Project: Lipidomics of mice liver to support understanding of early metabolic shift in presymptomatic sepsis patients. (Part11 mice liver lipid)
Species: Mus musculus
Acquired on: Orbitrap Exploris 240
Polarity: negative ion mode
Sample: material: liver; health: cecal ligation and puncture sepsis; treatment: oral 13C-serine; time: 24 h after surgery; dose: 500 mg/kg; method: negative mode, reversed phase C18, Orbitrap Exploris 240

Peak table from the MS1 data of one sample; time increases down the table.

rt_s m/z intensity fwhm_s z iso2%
134 466.071 2.3e5 4 1 36
135 671.100 1.2e5 4 1 46
135 637.051 9.6e4 3 1 30
136 787.065 7.5e4 4 1 58
138 228.960 1.6e5 57 - -
139 582.377 8.1e4 5 - -
140 645.072 1.4e5 3 - -
140 464.314 7.3e4 5 - -
141 589.975 3.3e5 3 1 -
141 627.067 3.1e5 3 1 29
141 608.986 1.7e5 2 - -
141 591.136 1.6e5 3 - -
141 232.764 1.2e5 8 - -
141 201.071 1.1e5 5 - -
141 544.038 1.1e5 3 - -
141 619.015 9.7e4 3 - -
141 217.866 9.2e4 46 - -
141 590.063 7.4e4 3 - -
141 593.097 7.0e4 3 - -
141 621.093 6.7e4 3 - -
141 324.882 6.3e4 6 - -
141 606.038 3.2e5 4 1 27
141 203.087 2.8e5 4 - -
141 524.111 2.6e5 3 1 24
141 645.992 1.1e5 3 1 84
141 203.074 9.7e4 5 - -
141 308.936 7.9e4 8 - -
141 594.014 6.6e4 3 - -
142 465.111 2.7e5 3 1 -
142 294.885 2.0e5 149 - -
142 533.118 1.6e5 4 1 -
142 502.085 1.3e5 4 - -
142 805.081 8.5e4 3 - -
142 460.876 6.2e4 55 - -
143 398.132 3.1e5 3 1 32
143 441.207 2.5e5 3 - -
143 450.103 1.8e5 3 - -
143 279.233 1.5e5 3 - -
143 413.212 1.2e5 3 - -
143 421.138 1.1e5 4 - -
143 675.123 1.0e5 3 - -
143 424.155 9.5e4 3 - -
143 607.137 9.4e4 3 - -
143 235.926 8.8e4 79 - -
143 389.076 8.6e4 5 1 -
143 539.149 8.4e4 3 - -
143 737.094 8.0e4 5 - -
143 410.898 6.2e4 52 - -
143 380.165 2.2e5 3 - -
143 444.068 1.3e5 4 - -
143 452.100 9.7e4 3 - -
143 533.236 9.0e4 3 - -
143 672.100 8.0e4 3 1 -
143 212.911 7.0e4 13 - -
143 558.991 6.5e4 3 - -
143 219.892 6.1e4 8 - -
143 717.104 6.0e4 3 - -
144 671.099 9.3e4 3 - -
145 623.090 3.5e5 4 1 32
145 595.095 9.0e4 3 1 -
145 651.103 2.1e5 4 1 32
145 494.325 7.3e4 5 1 -
151 419.180 8.5e4 4 1 -
153 204.974 1.6e5 37 - -
155 205.840 1.7e5 33 - -
155 209.834 6.6e4 30 - -
160 255.822 1.2e5 40 - -
161 313.054 6.1e4 48 - -
161 465.304 2.6e5 5 1 -
161 257.819 1.2e5 31 - -
165 215.868 1.1e5 42 - -
167 419.180 9.3e4 4 1 -
167 651.103 8.3e4 5 1 35
168 596.393 1.0e5 5 1 -
168 502.137 7.3e4 42 - -
169 221.842 2.8e5 31 - -
169 254.957 1.2e5 46 - -
170 341.049 3.3e5 47 1 -
170 252.997 1.2e5 49 - -
170 261.892 6.7e4 30 - -
170 207.837 1.8e5 31 - -
170 225.897 7.0e4 7 - -
170 239.949 5.9e4 34 - -
171 229.920 6.4e4 42 - -
173 229.874 6.5e4 34 - -
174 334.939 6.0e4 22 - -
174 769.995 2.7e5 6 1 -
174 632.817 1.6e5 5 - -
174 1272.224 1.3e5 3 - -
174 768.133 1.2e5 5 - -
174 767.053 1.2e5 5 1 40
174 234.761 9.8e4 34 - -
174 881.083 9.5e4 5 - -
174 362.873 8.6e4 15 - -
174 739.174 7.4e4 4 - -
174 812.035 6.4e4 4 - -
175 203.087 3.2e5 5 - -
175 697.127 3.0e5 5 1 94
175 297.047 2.9e5 4 - -
175 223.028 2.8e5 4 - -
175 757.025 2.8e5 6 1 101
175 1309.203 2.7e5 3 1 -
175 741.135 2.4e5 5 1 37
175 794.031 2.4e5 5 1 85
175 387.097 2.4e5 3 1 -
175 738.102 2.3e5 5 1 61
175 1308.201 1.9e5 3 - -
175 1274.225 1.6e5 3 1 -
175 732.022 1.6e5 5 1 -
175 201.071 1.6e5 4 - -
175 203.074 1.6e5 4 - -
175 742.051 1.2e5 4 - -
175 715.093 8.8e4 4 - -
175 817.152 8.2e4 5 - -
175 654.807 8.0e4 10 - -
175 227.493 8.0e4 3 - -
175 592.837 7.6e4 5 - -
175 388.874 7.5e4 5 - -
175 768.791 7.4e4 7 - -
175 452.845 6.7e4 5 - -
175 240.059 6.4e4 4 - -
175 740.175 5.9e4 4 - -
176 700.125 2.0e5 4 1 -
176 882.085 1.1e5 3 - -
176 681.156 1.1e5 4 - -
176 560.819 9.5e4 7 - -
176 804.059 9.1e4 5 - -
176 706.821 8.7e4 9 - -
176 290.934 8.0e4 5 - -
176 227.496 7.9e4 5 - -
176 230.766 7.7e4 35 - -
176 508.341 1.3e5 4 1 -
176 492.831 6.8e4 8 - -
176 518.833 6.5e4 69 - -
180 518.143 1.6e5 4 1 85
180 505.171 8.2e4 4 - -
180 445.275 2.3e5 4 1 -
180 492.195 1.9e5 5 1 34
180 502.223 9.5e4 5 1 -
180 523.252 7.8e4 4 - -
180 517.277 6.0e4 3 1 -
181 595.101 1.4e5 3 1 41
181 393.278 7.0e4 3 - -
182 594.395 1.6e5 3 1 -
182 417.207 1.6e5 5 1 -
182 421.226 1.5e5 5 - -
182 426.103 1.2e5 5 - -
182 397.138 1.1e5 5 1 -
182 255.233 1.0e5 4 - -
182 476.086 9.9e4 5 1 86
182 400.156 8.4e4 3 1 -
182 428.100 8.1e4 4 - -
182 389.212 7.8e4 4 - -
182 713.095 7.6e4 4 - -
182 651.124 7.2e4 4 - -
182 583.136 6.5e4 4 - -
182 420.068 1.0e5 5 1 -
182 677.424 8.7e4 3 1 -
182 509.236 8.1e4 6 1 -
182 219.892 5.9e4 7 - -
183 703.476 8.3e4 5 1 -
185 341.049 2.9e5 4 1 -
185 204.974 1.2e5 5 - -
185 502.138 7.8e4 6 - -
186 299.002 3.4e5 6 1 -
186 261.892 5.7e4 4 - -
186 465.247 6.1e4 7 - -
187 522.136 1.9e5 3 - -
187 545.272 1.6e5 3 - -
187 486.159 1.4e5 7 1 -
187 480.170 9.0e4 6 - -
187 505.172 8.6e4 8 - -
187 595.101 8.2e4 3 1 -
187 410.176 7.2e4 6 - -
187 565.300 6.0e4 5 - -
188 492.194 3.5e5 7 1 33
188 487.322 1.2e5 4 - -
188 811.569 9.1e4 5 - -
188 745.121 6.9e4 4 1 -
188 514.833 6.4e4 7 - -
188 655.159 6.1e4 5 - -
188 339.199 2.9e5 5 1 -
188 297.153 2.5e5 5 1 -
188 603.228 2.1e5 4 1 -
188 859.458 1.6e5 4 1 78
188 671.215 1.5e5 4 1 -
188 772.453 1.4e5 3 1 -
188 343.994 1.2e5 7 - -
188 316.887 1.2e5 6 - -
188 857.462 1.2e5 4 - -
188 858.463 1.1e5 4 - -
188 293.179 1.1e5 4 - -
188 353.200 7.0e4 4 - -
188 440.223 7.0e4 5 - -
188 203.082 6.2e4 7 - -
188 516.187 5.9e4 3 - -
188 517.186 5.9e4 3 - -
188 203.074 5.8e4 6 - -
189 808.572 3.2e5 3 1 -
189 381.174 3.1e5 3 1 -
